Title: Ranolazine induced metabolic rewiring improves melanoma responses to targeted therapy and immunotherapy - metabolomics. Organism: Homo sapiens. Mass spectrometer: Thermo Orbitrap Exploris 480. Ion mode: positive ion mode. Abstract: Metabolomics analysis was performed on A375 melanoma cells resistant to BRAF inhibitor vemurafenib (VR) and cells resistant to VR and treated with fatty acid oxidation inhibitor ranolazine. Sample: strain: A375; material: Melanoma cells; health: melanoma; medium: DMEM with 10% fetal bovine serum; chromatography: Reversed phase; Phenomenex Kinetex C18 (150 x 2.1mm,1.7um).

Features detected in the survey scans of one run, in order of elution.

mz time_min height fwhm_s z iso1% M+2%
156.066 0.53 4.5e4 25 - - -
406.241 0.53 4.4e4 30 - - -
137.096 0.53 4.3e4 26 - - -
99.014 0.54 1.6e5 4 - - -
110.522 0.54 8.4e4 4 - - -
195.119 0.54 4.1e4 21 - - -
204.967 0.54 4.1e4 24 - - -
98.984 0.54 7.8e4 32 - - -
236.939 0.55 9.9e4 25 - - -
132.121 0.55 6.5e4 32 - - -
183.988 0.56 4.0e4 4 - - -
151.075 0.57 4.7e4 31 - - -
111.044 0.57 4.0e4 11 - - -
171.101 0.57 5.3e4 3 - - -
125.096 0.57 5.0e4 34 - - -
83.037 0.57 4.3e5 1 - - -
176.013 0.57 2.0e5 28 - - -
120.024 0.57 1.7e5 20 - - -
198.001 0.57 9.5e4 23 - - -
199.029 0.57 6.1e4 5 - - -
181.122 0.57 5.3e4 31 - - -
106.992 0.57 4.9e4 2 - - -
139.112 0.57 4.9e4 34 - - -
74.032 0.58 4.2e5 1 - - -
94.545 0.58 2.1e5 1 - - -
148.019 0.58 1.4e5 14 - - -
207.985 0.58 1.3e5 8 - - -
159.006 0.58 8.7e4 2 - - -
172.018 0.58 6.8e4 4 - - -
102.013 0.58 6.7e4 3 - - -
179.990 0.58 4.6e4 6 - - -
99.512 0.58 7.4e5 2 - - -
100.011 0.58 1.6e5 2 - - -
185.983 0.58 7.1e4 2 - - -
190.979 0.58 4.7e4 2 - - -
90.544 0.58 4.5e4 2 - - -
233.618 0.59 1.1e5 2 2 34 -
84.038 0.59 9.6e4 2 - - -
103.552 0.59 9.6e4 2 - - -
141.051 0.59 8.6e4 2 - - -
103.050 0.59 6.5e4 5 - - -
141.007 0.59 5.7e4 1 - - -
74.032 0.59 8.9e5 2 - - -
110.009 0.59 8.3e5 2 1 12 15
128.019 0.59 8.0e5 2 1 13 14
102.553 0.59 7.2e5 2 - - -
123.040 0.59 6.2e5 2 1 11 12
94.546 0.59 4.7e5 2 - - -
74.033 0.59 3.5e5 2 - - -
94.547 0.59 3.2e5 2 - - -
152.036 0.59 3.2e5 2 - - -
91.542 0.59 2.4e5 2 - - -
82.014 0.59 2.3e5 2 - - -
169.046 0.59 1.8e5 2 - - -
91.045 0.59 1.5e5 2 - - -
250.960 0.59 1.5e5 2 - - -
72.028 0.59 1.3e5 2 - - -
71.529 0.59 1.2e5 1 - - -
242.000 0.59 9.4e4 2 - - -
85.045 0.59 9.3e4 2 - - -
91.006 0.59 8.7e4 2 - - -
103.053 0.59 8.4e4 2 - - -
265.016 0.59 8.2e4 1 - - -
227.944 0.59 7.9e4 1 - - -
168.051 0.59 7.4e4 2 - - -
168.025 0.59 7.4e4 1 - - -
242.623 0.59 7.0e4 2 - - -
112.112 0.59 4.7e4 1 - - -
95.546 0.59 3.9e4 2 - - -
255.939 0.59 3.8e4 1 - - -
83.039 0.60 7.7e5 2 - - -
95.044 0.60 5.8e5 2 - - -
89.545 0.60 2.5e5 2 - - -
100.024 0.60 1.7e5 2 - - -
97.552 0.60 1.7e5 2 - - -
97.053 0.60 1.3e5 2 - - -
97.054 0.60 8.2e4 2 - - -
200.103 0.60 7.3e4 1 - - -
156.051 0.60 7.3e4 2 - - -
82.039 0.60 6.3e4 2 - - -
65.073 0.60 6.0e4 1 - - -
103.055 0.60 5.5e4 1 - - -
117.576 0.60 5.2e4 1 - - -
149.953 0.60 4.9e4 7 - - -
218.150 0.60 4.5e4 1 - - -
130.086 0.60 1.5e5 2 - - -
129.139 0.60 7.6e4 3 - - -
124.584 0.60 7.1e4 2 - - -
147.113 0.61 7.2e5 2 - - -
156.077 0.61 3.4e5 4 - - -
340.932 0.62 8.9e5 2 1 11 -
408.919 0.62 8.3e5 2 1 16 14
612.882 0.62 5.3e5 2 1 21 18
748.856 0.62 3.6e5 2 1 30 -
140.068 0.62 3.6e5 2 - - -
623.879 0.62 1.7e5 2 - - -
304.894 0.62 1.7e5 2 - - -
952.819 0.62 1.5e5 2 - - -
169.095 0.62 1.3e5 2 - - -
726.361 0.62 1.1e5 1 - - -
372.882 0.62 1.0e5 2 - - -
440.869 0.62 8.8e4 1 - - -
218.186 0.62 6.6e4 2 - - -
476.907 0.62 7.2e5 2 1 15 -
78.096 0.62 6.7e5 1 - - -
544.894 0.62 5.5e5 2 1 28 14
680.869 0.62 4.8e5 2 1 27 14
725.860 0.62 3.4e5 2 - - -
816.844 0.62 3.0e5 2 1 24 -
793.847 0.62 2.9e5 2 - - -
895.828 0.62 2.5e5 1 1 24 -
827.841 0.62 2.5e5 1 - - -
89.107 0.62 2.3e5 4 - - -
884.831 0.62 2.2e5 2 1 35 -
298.187 0.62 2.1e5 2 - - -
156.042 0.62 1.7e5 2 - - -
733.848 0.62 1.4e5 2 - - -
760.355 0.62 1.2e5 1 - - -
327.051 0.62 1.1e5 2 - - -
173.078 0.62 1.1e5 2 - - -
862.337 0.62 9.5e4 1 - - -
265.112 0.62 8.5e4 1 - - -
631.866 0.62 6.8e4 1 - - -
395.039 0.62 6.7e4 1 - - -
256.962 0.62 6.0e4 1 - - -
657.873 0.62 3.0e5 2 - - -
861.835 0.62 2.5e5 2 - - -
270.978 0.62 1.8e5 2 - - -
167.079 0.62 1.6e5 2 - - -
699.854 0.62 1.6e5 1 - - -
963.816 0.62 1.6e5 2 - - -
181.103 0.62 1.3e5 3 - - -
869.823 0.62 1.1e5 1 - - -
903.816 0.62 1.1e5 1 - - -
794.349 0.62 1.1e5 1 - - -
835.829 0.62 1.0e5 1 - - -
156.948 0.62 9.3e4 2 - - -
250.214 0.62 7.6e4 1 - - -
601.384 0.63 6.8e5 1 2 54 -
677.358 0.63 5.4e5 1 2 60 -
813.333 0.63 5.4e5 1 2 74 -
847.327 0.63 4.9e5 1 2 68 -
711.352 0.63 4.5e5 1 2 103 -
691.866 0.63 3.7e5 2 2 43 -
759.854 0.63 3.6e5 2 - - -
166.084 0.63 3.6e5 4 - - -
915.315 0.63 3.5e5 1 2 80 -
193.131 0.63 2.5e5 3 - - -
66.765 0.63 2.0e5 1 - - -
185.115 0.63 1.9e5 4 - - -
532.895 0.63 1.7e5 1 - - -
896.330 0.63 1.4e5 1 - - -
291.193 0.63 1.2e5 1 - - -
195.063 0.63 1.2e5 1 - - -
801.836 0.63 1.2e5 1 - - -
259.064 0.63 1.1e5 1 - - -
196.094 0.63 8.3e4 1 - - -
223.094 0.63 7.8e4 1 - - -
183.074 0.63 7.1e4 1 - - -
599.001 0.63 6.6e4 1 - - -
221.115 0.63 5.9e4 1 - - -
608.869 0.63 8.1e5 1 - - -
85.651 0.63 7.5e5 2 - - -
941.321 0.63 7.4e5 1 2 57 -
922.800 0.63 7.3e5 1 - - -
106.951 0.63 6.4e5 2 - - -
745.346 0.63 6.0e5 2 2 65 -
779.340 0.63 5.6e5 1 2 78 -
93.205 0.63 5.5e5 1 - - -
752.832 0.63 5.3e5 1 - - -
881.321 0.63 4.8e5 1 - - -
567.390 0.63 4.7e5 1 - - -
353.266 0.63 4.4e5 3 - - -
684.844 0.63 4.2e5 1 - - -
820.819 0.63 4.2e5 1 - - -
208.131 0.63 3.7e5 4 - - -
74.319 0.63 3.6e5 1 - - -
949.308 0.63 3.5e5 1 - - -
100.759 0.63 3.1e5 1 - - -
81.874 0.63 3.0e5 1 - - -
222.147 0.63 2.2e5 3 - - -
888.807 0.63 2.2e5 1 - - -
89.428 0.63 2.0e5 1 - - -
493.202 0.63 2.0e5 3 - - -
767.841 0.63 1.8e5 2 - - -
246.156 0.63 1.2e5 1 - - -
82.761 0.63 1.0e5 1 - - -
227.408 0.64 6.2e5 3 - - -
181.095 0.64 4.1e5 4 - - -
72.081 0.64 3.2e5 3 - - -
383.204 0.64 3.1e5 4 - - -
380.898 0.64 2.7e5 1 - - -
234.181 0.64 2.5e5 3 - - -
182.115 0.64 1.9e5 3 - - -
195.099 0.64 1.9e5 3 - - -
448.885 0.64 1.9e5 1 - - -
122.925 0.64 1.4e5 1 - - -
278.923 0.64 7.5e5 1 - - -
248.891 0.64 7.5e5 1 - - -
186.912 0.64 6.2e5 1 - - -
304.261 0.64 4.3e5 3 - - -
227.411 0.64 3.1e5 4 - - -
135.003 0.64 2.4e5 3 - - -
122.058 0.64 1.9e5 3 - - -
293.209 0.64 1.9e5 3 - - -
319.224 0.64 1.6e5 3 - - -
210.089 0.65 2.8e5 2 - - -
200.041 0.65 2.3e5 2 - - -
320.256 0.65 2.2e5 2 - - -
210.110 0.65 1.6e5 3 - - -
178.059 0.65 1.6e5 3 - - -
150.932 0.65 5.9e5 1 - - -
203.053 0.65 4.5e5 2 - - -
484.789 0.65 4.2e5 1 - - -
278.245 0.65 1.6e5 3 - - -
305.245 0.65 1.6e5 3 - - -
152.068 0.65 1.3e5 3 - - -
210.888 0.66 8.3e5 1 - - -
304.826 0.66 7.8e5 1 - - -
438.729 0.66 7.0e5 1 - - -
340.782 0.66 5.7e5 1 - - -
268.894 0.66 4.4e5 2 - - -
112.896 0.66 3.2e5 1 - - -
422.788 0.66 2.3e5 2 - - -
446.671 0.66 9.0e5 1 - - -
512.682 0.66 9.0e5 1 - - -
376.780 0.66 8.7e5 2 - - -
632.593 0.66 8.6e5 1 - - -
270.798 0.66 8.5e5 1 - - -
260.815 0.66 8.2e5 1 - - -
630.596 0.66 8.0e5 1 - - -
296.821 0.66 7.7e5 2 - - -
316.824 0.66 7.7e5 2 - - -
342.800 0.66 7.5e5 2 - - -
506.626 0.66 7.4e5 1 - - -
274.792 0.66 7.4e5 1 - - -
356.777 0.66 7.2e5 2 - - -
690.552 0.66 6.9e5 1 - - -
472.694 0.66 6.9e5 1 - - -
354.780 0.66 6.6e5 2 - - -
298.818 0.66 6.5e5 2 - - -
504.629 0.66 6.4e5 1 - - -
374.783 0.66 6.3e5 2 - - -
386.715 0.66 6.1e5 1 - - -
328.756 0.66 5.9e5 1 - - -
688.555 0.66 5.8e5 1 - - -
666.525 0.66 5.5e5 1 - - -
414.736 0.66 5.4e5 1 - - -
332.750 0.66 5.3e5 1 - - -
460.714 0.66 5.3e5 1 - - -
634.590 0.66 5.1e5 1 - - -
494.646 0.66 5.0e5 1 - - -
576.631 0.66 4.9e5 1 - - -
530.653 0.66 4.9e5 1 - - -
284.841 0.66 4.8e5 2 - - -
412.738 0.66 4.7e5 1 - - -
474.691 0.66 4.4e5 1 - - -
470.697 0.66 4.4e5 1 - - -
518.673 0.66 4.3e5 2 - - -
590.608 0.66 4.1e5 1 - - -
570.640 0.66 3.9e5 1 - - -
532.650 0.66 3.8e5 1 - - -
392.706 0.66 3.8e5 1 - - -
378.777 0.66 3.8e5 2 - - -
656.620 0.66 3.6e5 1 - - -
214.836 0.66 3.5e5 1 - - -
212.839 0.66 3.5e5 1 - - -
240.860 0.66 3.3e5 5 - - -
598.661 0.66 3.2e5 2 - - -
648.567 0.66 3.0e5 1 - - -
416.733 0.66 2.6e5 2 - - -
402.756 0.66 2.4e5 1 - - -
528.656 0.66 2.2e5 1 - - -
596.664 0.66 2.2e5 2 - - -
716.575 0.66 2.0e5 2 - - -
650.564 0.66 1.9e5 2 - - -
654.623 0.66 1.7e5 1 - - -
166.934 0.66 1.7e5 6 - - -
434.738 0.66 7.3e5 2 - - -
318.821 0.66 7.1e5 2 - - -
258.110 0.66 6.9e5 1 - - -
147.076 0.66 3.9e5 1 - - -
274.839 0.66 3.8e5 2 - - -
150.112 0.66 2.2e5 1 - - -
540.702 0.66 2.2e5 5 - - -
262.859 0.66 1.8e5 2 - - -
658.617 0.66 1.7e5 4 - - -
191.040 0.66 1.4e5 2 - - -
718.573 0.66 1.2e5 2 - - -
90.055 0.67 8.3e5 1 - - -
271.965 0.67 6.7e5 1 - - -
120.066 0.67 5.9e5 2 - - -
333.965 0.67 4.7e5 2 - - -
130.050 0.67 4.4e5 1 - - -
170.042 0.67 3.7e5 2 - - -
164.029 0.67 3.3e5 1 - - -
102.055 0.67 3.2e5 8 - - -
358.821 0.67 3.1e5 5 - - -
178.009 0.67 3.0e5 2 - - -
574.682 0.67 2.7e5 2 - - -
249.983 0.67 2.5e5 1 - - -
329.924 0.67 2.4e5 1 - - -
290.001 0.67 2.4e5 1 - - -
391.924 0.67 2.3e5 2 - - -
273.962 0.67 2.2e5 2 - - -
210.134 0.67 2.0e5 1 - - -
331.921 0.67 1.6e5 1 - - -
100.989 0.67 1.3e5 1 - - -
297.968 0.67 1.3e5 1 - - -
166.107 0.67 1.2e5 1 - - -
532.697 0.67 1.2e5 2 - - -
632.641 0.67 1.1e5 4 - - -
752.552 0.67 8.3e4 1 - - -
311.983 0.67 5.1e5 2 - - -
203.150 0.67 2.3e5 1 - - -
212.043 0.67 2.2e5 1 - - -
205.068 0.67 1.9e5 1 - - -
638.679 0.67 1.5e5 4 - - -
113.000 0.67 1.2e5 1 - - -
582.765 0.67 1.0e5 1 - - -
133.074 0.68 2.7e5 1 - - -
416.780 0.68 1.8e5 2 - - -
335.064 0.68 1.5e5 1 - - -
498.735 0.68 1.4e5 2 - - -
144.952 0.68 1.1e5 4 - - -
299.258 0.68 9.0e4 1 - - -
113.071 0.68 8.9e4 2 - - -
87.081 0.68 2.6e5 2 - - -
84.081 0.68 2.4e5 2 - - -
708.080 0.68 2.3e5 1 - - -
299.062 0.68 2.0e5 2 - - -
298.082 0.68 1.8e5 2 - - -
190.972 0.68 1.2e5 1 - - -
101.096 0.68 1.2e5 2 - - -
369.352 0.68 9.8e4 2 - - -
524.807 0.68 8.8e4 2 - - -
281.051 0.68 8.6e4 1 - - -
101.060 0.68 7.5e4 2 - - -
664.117 0.69 4.7e5 1 - - -
686.099 0.69 3.4e5 1 - - -
117.074 0.69 3.4e5 1 - - -
162.076 0.69 1.9e5 1 - - -
134.027 0.69 7.2e5 1 - - -
187.108 0.69 2.8e5 2 - - -
173.092 0.69 2.7e5 2 - - -
141.066 0.69 9.3e4 75 - - -
152.057 0.70 7.6e5 1 - - -
166.053 0.70 7.1e5 1 - - -
137.065 0.70 6.2e5 1 - - -
156.077 0.70 2.7e5 1 - - -
130.086 0.70 2.7e5 1 - - -
158.154 0.70 2.3e5 1 - - -
253.008 0.70 1.4e5 6 - - -
234.025 0.70 1.3e5 1 - - -
95.086 0.70 1.2e5 9 - - -
184.058 0.70 1.1e5 1 - - -
114.091 0.70 8.3e4 2 - - -
90.977 0.70 5.7e5 1 - - -
158.964 0.70 1.3e5 2 - - -
304.261 0.70 8.9e4 2 - - -
151.035 0.70 8.3e4 1 - - -
217.105 0.71 8.4e5 3 - - -
158.922 0.71 6.7e5 6 - - -
180.099 0.71 4.4e5 2 - - -
218.920 0.71 4.0e5 2 - - -
264.852 0.71 2.7e5 2 - - -
230.964 0.71 1.7e5 6 - - -
440.725 0.71 1.6e5 2 - - -
402.803 0.71 5.1e5 5 - - -
266.850 0.71 2.9e5 2 - - -
326.805 0.71 2.3e5 2 - - -
520.718 0.71 2.2e5 2 - - -
124.938 0.71 1.8e5 5 - - -
664.528 0.71 1.6e5 1 - - -
588.612 0.71 1.5e5 1 - - -
748.510 0.71 1.2e5 1 - - -
590.609 0.71 1.2e5 1 - - -
252.946 0.71 1.2e5 5 - - -
438.731 0.71 1.1e5 1 - - -
360.819 0.71 1.1e5 4 - - -
391.924 0.71 1.1e5 2 - - -
270.891 0.71 1.1e5 3 - - -
476.736 0.71 1.1e5 4 - - -
444.674 0.71 1.1e5 1 - - -
578.629 0.71 1.1e5 1 - - -
268.847 0.71 1.0e5 1 - - -
692.596 0.71 9.9e4 2 - - -
708.523 0.71 9.4e4 1 - - -
185.115 0.71 8.8e4 2 - - -
274.990 0.71 7.6e4 2 - - -
400.806 0.71 7.8e5 5 - - -
460.762 0.71 4.8e5 2 - - -
512.682 0.71 4.4e5 2 - - -
632.593 0.71 4.3e5 1 - - -
518.721 0.71 4.3e5 2 - - -
576.679 0.71 4.2e5 2 - - -
516.723 0.71 3.8e5 2 - - -
606.570 0.71 3.3e5 2 - - -
630.596 0.71 3.2e5 2 - - -
482.744 0.71 3.1e5 2 - - -
